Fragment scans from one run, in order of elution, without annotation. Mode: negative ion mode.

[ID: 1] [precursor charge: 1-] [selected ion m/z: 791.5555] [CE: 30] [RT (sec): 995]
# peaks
133.9425/0.112; 140.0123/0.168; 208.8580/0.104; 281.2487/1.000;
333.3143/0.098; 488.1729/0.115; 699.0263/0.116; 728.5627/0.282

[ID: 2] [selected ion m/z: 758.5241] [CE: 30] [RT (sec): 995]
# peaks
140.0117/0.047; 148.9521/0.062; 196.0367/0.032; 267.2330/0.049;
281.2484/1.000; 282.2518/0.043; 283.2643/0.089; 295.2643/0.295;
297.2797/0.344; 494.3260/0.042

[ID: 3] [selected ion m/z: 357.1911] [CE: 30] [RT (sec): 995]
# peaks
59.0138/1.000; 87.0082/0.532; 116.9390/0.394; 141.0902/0.384;
357.1886/0.625

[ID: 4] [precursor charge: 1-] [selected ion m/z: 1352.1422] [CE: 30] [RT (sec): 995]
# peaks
279.2315/0.794; 281.2498/1.000; 624.0733/0.464; 902.8815/0.522

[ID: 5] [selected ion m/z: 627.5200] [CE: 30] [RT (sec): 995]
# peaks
74.1667/1.000; 93.4715/0.899; 210.2056/0.849; 229.4033/0.919

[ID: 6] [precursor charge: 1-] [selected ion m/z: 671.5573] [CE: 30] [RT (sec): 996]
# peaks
325.3111/0.046; 368.3517/0.055; 369.3576/0.049; 380.3541/0.049;
381.3576/0.062; 563.5468/0.038; 575.5563/0.044; 609.5646/0.066;
610.5707/0.214; 611.5748/1.000

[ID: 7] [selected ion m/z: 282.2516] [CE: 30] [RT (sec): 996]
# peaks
51.0066/0.072; 61.9323/0.068; 76.4510/0.068; 282.2518/1.000

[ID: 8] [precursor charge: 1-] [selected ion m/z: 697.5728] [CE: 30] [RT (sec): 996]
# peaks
87.0086/0.577; 88.0038/1.000; 169.1386/0.103; 353.9239/0.097

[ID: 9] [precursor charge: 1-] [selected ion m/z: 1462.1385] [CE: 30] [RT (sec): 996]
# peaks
281.2487/1.000; 281.2852/0.078; 282.2516/0.922; 283.2531/0.300;
464.3167/0.104; 728.5663/0.128; 729.5623/0.236; 730.5652/0.288;
731.5712/0.202; 978.7347/0.054

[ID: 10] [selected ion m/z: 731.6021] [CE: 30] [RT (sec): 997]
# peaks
121.0294/0.055; 281.2486/0.635; 282.2520/1.000; 283.2549/0.726;
284.2578/0.211; 447.3054/0.042; 448.3119/0.045; 465.3198/0.047;
466.3212/0.084; 467.3225/0.043

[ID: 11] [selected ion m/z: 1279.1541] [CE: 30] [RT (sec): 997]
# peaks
316.1772/0.582; 608.5729/0.692; 609.5623/1.000; 922.3201/0.646

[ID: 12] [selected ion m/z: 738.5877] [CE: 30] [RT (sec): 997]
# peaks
100.9339/0.173; 107.8612/0.143; 129.0191/1.000

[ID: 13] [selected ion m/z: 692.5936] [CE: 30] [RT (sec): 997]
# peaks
83.0250/1.000; 93.5522/0.165; 201.2119/0.139; 431.3969/0.155

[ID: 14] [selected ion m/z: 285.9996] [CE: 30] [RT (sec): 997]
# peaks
59.0139/1.000; 70.9683/0.205

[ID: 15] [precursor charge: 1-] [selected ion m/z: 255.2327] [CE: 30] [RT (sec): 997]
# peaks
87.0087/0.007; 255.2326/1.000

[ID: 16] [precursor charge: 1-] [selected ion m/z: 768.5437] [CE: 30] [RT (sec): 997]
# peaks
97.0664/0.035; 100.9334/0.633; 158.9754/0.441; 159.0661/0.057;
305.2489/0.143; 306.2520/0.084; 307.2641/1.000; 308.2660/0.053;
460.3208/0.038; 478.3318/0.091

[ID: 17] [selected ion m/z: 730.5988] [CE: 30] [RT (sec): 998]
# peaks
281.2486/0.868; 282.2520/1.000; 283.2549/0.441; 447.3076/0.044;
448.3097/0.032; 464.3149/0.034; 465.3181/0.087; 466.3214/0.075

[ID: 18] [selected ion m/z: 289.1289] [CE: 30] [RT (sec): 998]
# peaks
59.0138/1.000; 61.0042/0.055; 78.0081/0.062; 228.9769/0.090;
289.1313/0.069

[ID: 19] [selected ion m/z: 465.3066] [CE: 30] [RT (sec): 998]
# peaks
57.0571/0.165; 59.0139/1.000; 61.9880/0.205; 87.8663/0.195;
405.2882/0.281

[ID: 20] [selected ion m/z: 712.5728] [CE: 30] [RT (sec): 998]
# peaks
90.2114/0.334; 103.0041/1.000; 152.6398/0.336; 162.9635/0.318;
486.6416/0.352

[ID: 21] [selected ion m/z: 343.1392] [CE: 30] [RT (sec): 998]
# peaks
58.7023/0.289; 59.0140/1.000; 66.3584/0.294; 99.6516/0.314;
273.6143/0.315

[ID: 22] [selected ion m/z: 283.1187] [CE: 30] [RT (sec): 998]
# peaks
83.0499/1.000

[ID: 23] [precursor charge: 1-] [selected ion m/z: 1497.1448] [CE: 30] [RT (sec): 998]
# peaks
211.7766/0.106; 276.9094/0.096; 281.2480/1.000; 282.2538/0.157;
305.2493/0.505; 346.2311/0.119; 506.0572/0.107; 728.5505/0.194;
1000.5104/0.122

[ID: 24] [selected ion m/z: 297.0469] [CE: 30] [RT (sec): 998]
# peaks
97.0656/1.000; 287.0428/0.962; 295.2970/0.918

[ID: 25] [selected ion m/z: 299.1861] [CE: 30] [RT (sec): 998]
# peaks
59.0138/1.000; 87.0088/0.416; 176.1735/0.288; 217.0047/0.366;
236.9507/0.330; 299.1901/0.683

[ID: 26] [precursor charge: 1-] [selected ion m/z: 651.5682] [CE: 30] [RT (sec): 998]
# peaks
83.7285/1.000; 241.5881/0.959; 248.8802/0.998

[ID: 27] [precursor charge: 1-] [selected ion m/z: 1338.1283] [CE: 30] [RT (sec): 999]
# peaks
281.2485/1.000; 282.2532/0.038; 446.3027/0.032; 464.3149/0.077;
728.5593/0.352; 729.5590/0.041

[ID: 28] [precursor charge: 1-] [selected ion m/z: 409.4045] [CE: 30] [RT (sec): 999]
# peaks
91.6941/0.018; 313.5858/0.018; 349.5527/0.016; 404.9169/0.019;
409.4050/1.000

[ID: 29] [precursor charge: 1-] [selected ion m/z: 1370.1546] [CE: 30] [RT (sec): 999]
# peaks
281.2484/1.000; 282.2522/0.058; 446.3044/0.044; 464.3141/0.096;
728.5592/0.386; 729.5638/0.049

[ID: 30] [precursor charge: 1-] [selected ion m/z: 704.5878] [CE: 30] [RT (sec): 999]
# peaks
241.2180/0.558; 255.2320/1.000; 256.2380/0.381; 269.2495/0.556;
424.2986/0.181; 426.4579/0.163; 536.2967/0.181; 565.0100/0.170;
622.8926/0.169; 644.5984/0.385

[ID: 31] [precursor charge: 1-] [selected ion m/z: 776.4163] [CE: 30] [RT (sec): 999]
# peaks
133.0503/1.000; 186.5560/0.729; 241.9872/0.737; 269.1767/0.766

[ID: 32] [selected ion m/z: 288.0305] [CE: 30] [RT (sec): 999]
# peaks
59.0138/1.000; 185.9631/0.059; 203.9724/0.107; 227.9724/0.157;
228.9804/0.045

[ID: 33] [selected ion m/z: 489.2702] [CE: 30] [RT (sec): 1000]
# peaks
59.0138/1.000; 68.0335/0.237; 265.1441/0.198; 462.1082/0.240

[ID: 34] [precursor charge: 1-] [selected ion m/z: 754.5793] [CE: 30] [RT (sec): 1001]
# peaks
112.9854/1.000; 281.2480/0.087

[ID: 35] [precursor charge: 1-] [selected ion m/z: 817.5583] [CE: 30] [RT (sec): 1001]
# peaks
152.9964/0.066; 175.0618/0.048; 281.2489/0.391; 283.2639/1.000;
284.2690/0.044; 316.8682/0.038; 697.5099/0.056; 757.5388/0.157;
768.4843/0.036; 817.5612/0.134

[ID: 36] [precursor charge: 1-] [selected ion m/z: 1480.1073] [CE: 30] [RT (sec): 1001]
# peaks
281.2483/1.000; 282.2531/0.299; 376.1361/0.084; 728.5565/0.152;
729.5632/0.224

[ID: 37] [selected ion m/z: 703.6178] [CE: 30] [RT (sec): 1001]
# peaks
255.2339/0.065; 256.2370/0.046; 356.3279/0.080; 357.3274/0.070;
358.3325/0.048; 413.3786/0.051; 641.5930/0.141; 642.5966/0.240;
643.5986/1.000; 644.5980/0.045

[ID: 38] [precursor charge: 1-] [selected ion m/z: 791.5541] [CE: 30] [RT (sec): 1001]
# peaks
148.9524/1.000; 150.9755/0.096; 155.8301/0.103; 281.2470/0.466;
333.3394/0.090; 628.6827/0.088; 678.1502/0.095

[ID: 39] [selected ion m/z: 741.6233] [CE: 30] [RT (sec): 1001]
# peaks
78.0369/0.152; 99.1069/0.144; 100.0041/0.412; 223.8626/0.146;
279.2328/0.760; 281.2484/1.000; 303.2340/0.194; 387.6760/0.188;
587.4222/0.161

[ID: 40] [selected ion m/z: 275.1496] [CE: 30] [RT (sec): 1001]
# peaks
50.9440/0.346; 59.0139/1.000; 87.0090/0.588; 99.0449/0.451;
113.0612/0.363; 133.0166/0.359; 196.0429/0.329; 244.0202/0.374

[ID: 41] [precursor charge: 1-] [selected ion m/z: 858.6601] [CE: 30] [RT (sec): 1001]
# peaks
101.0242/0.141; 215.0920/0.166; 217.0028/0.172; 217.1080/0.341;
295.2647/0.203; 307.2644/1.000; 618.5869/0.182; 636.5886/0.146;
784.6245/0.357; 798.6456/0.192

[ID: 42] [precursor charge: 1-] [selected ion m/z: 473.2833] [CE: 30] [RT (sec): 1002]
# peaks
59.0138/0.240; 87.0088/0.059; 301.2449/0.053; 417.4155/0.061;
473.2821/1.000

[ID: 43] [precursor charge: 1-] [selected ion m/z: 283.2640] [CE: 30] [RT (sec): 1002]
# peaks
83.0502/0.005; 283.2640/1.000

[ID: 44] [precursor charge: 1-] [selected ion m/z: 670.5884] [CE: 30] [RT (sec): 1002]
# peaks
99.0255/0.832; 293.7716/1.000; 383.9911/0.776; 524.5359/0.778;
664.4125/0.913

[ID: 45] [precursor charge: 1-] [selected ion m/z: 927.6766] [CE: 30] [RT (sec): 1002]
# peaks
121.1454/0.031; 141.0168/1.000; 168.0434/0.044; 523.3779/0.033;
771.6385/0.331; 772.6392/0.040

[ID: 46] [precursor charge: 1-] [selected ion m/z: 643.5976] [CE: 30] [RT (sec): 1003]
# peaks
101.1369/0.044; 310.3181/0.064; 355.3325/0.038; 356.3299/0.104;
357.3283/0.127; 358.3298/0.053; 399.3681/0.071; 400.3705/0.113;
413.3737/0.046; 643.5981/1.000

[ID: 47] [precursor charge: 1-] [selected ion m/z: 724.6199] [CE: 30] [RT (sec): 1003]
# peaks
83.0250/1.000; 100.9339/0.268; 126.1129/0.084; 158.9750/0.183;
469.7228/0.090

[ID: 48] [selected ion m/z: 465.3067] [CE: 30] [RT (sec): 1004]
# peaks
59.0138/1.000; 61.9884/0.187; 184.9429/0.149; 405.2881/0.473

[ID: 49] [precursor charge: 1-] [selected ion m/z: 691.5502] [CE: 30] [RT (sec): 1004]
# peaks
172.0798/0.926; 414.1433/0.941; 477.9998/1.000; 614.8572/0.891

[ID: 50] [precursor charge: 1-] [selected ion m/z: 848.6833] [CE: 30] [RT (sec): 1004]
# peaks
168.0434/0.193; 183.9028/0.076; 201.2104/0.058; 251.1755/0.055;
283.2643/0.085; 297.2814/0.063; 771.6330/0.084; 772.6475/0.094;
773.6439/0.243; 774.6460/1.000

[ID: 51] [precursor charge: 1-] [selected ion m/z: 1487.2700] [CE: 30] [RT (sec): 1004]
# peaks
252.9263/0.103; 273.9205/0.111; 281.2498/1.000; 282.2518/0.125;
307.2656/0.323; 308.2693/0.144; 434.7502/0.122; 728.5746/0.149;
755.5759/0.142; 771.6386/0.303

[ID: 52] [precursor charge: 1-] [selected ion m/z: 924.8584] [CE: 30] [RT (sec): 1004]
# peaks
127.9958/0.158; 236.2076/0.159; 303.2319/1.000; 339.3281/0.255;
440.8948/0.179; 640.5906/0.781; 645.2859/0.176

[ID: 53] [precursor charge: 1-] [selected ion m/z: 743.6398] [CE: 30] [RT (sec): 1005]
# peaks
281.2485/1.000; 282.2516/0.058; 462.3347/0.036; 480.3463/0.074

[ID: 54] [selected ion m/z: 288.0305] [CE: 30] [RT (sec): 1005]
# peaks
59.0138/1.000; 185.9623/0.063; 203.9728/0.107; 227.9734/0.165;
228.9809/0.049

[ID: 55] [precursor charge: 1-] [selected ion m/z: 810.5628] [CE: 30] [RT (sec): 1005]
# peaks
216.7775/0.072; 281.2487/1.000; 566.7383/0.070; 728.5554/0.221

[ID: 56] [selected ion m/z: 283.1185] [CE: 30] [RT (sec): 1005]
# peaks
59.0138/1.000

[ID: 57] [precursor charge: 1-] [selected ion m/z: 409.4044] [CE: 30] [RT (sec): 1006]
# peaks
58.0134/0.256; 63.0590/0.251; 68.0437/0.229; 87.0085/0.249;
259.2999/0.248; 374.7696/0.308; 409.4047/1.000

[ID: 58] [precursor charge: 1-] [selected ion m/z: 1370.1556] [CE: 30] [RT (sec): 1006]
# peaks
150.0505/0.353; 281.2503/1.000; 532.2325/0.299; 728.5585/0.357

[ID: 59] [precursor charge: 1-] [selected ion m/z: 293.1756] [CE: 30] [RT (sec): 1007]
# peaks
59.0769/0.353; 193.1595/1.000; 236.1024/0.434; 249.1865/0.936;
293.1776/0.835

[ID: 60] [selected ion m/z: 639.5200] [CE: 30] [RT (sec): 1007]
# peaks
174.8063/0.204; 270.2439/0.226; 309.3152/0.329; 353.2464/0.216;
354.3365/0.350; 355.3223/1.000; 398.3636/0.764; 410.3651/0.636;
461.1399/0.213; 579.5554/0.667

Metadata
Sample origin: Caenorhabditis elegans
MS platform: Thermo Orbitrap ID-X Tribrid
Material: whole worms (day 1 adults)
Medium: NGM plates with OP50, 51 mM NaCl
Genotype: wild type
Time: day 1 adult
Method: negative mode lipidomics, C18
Sample: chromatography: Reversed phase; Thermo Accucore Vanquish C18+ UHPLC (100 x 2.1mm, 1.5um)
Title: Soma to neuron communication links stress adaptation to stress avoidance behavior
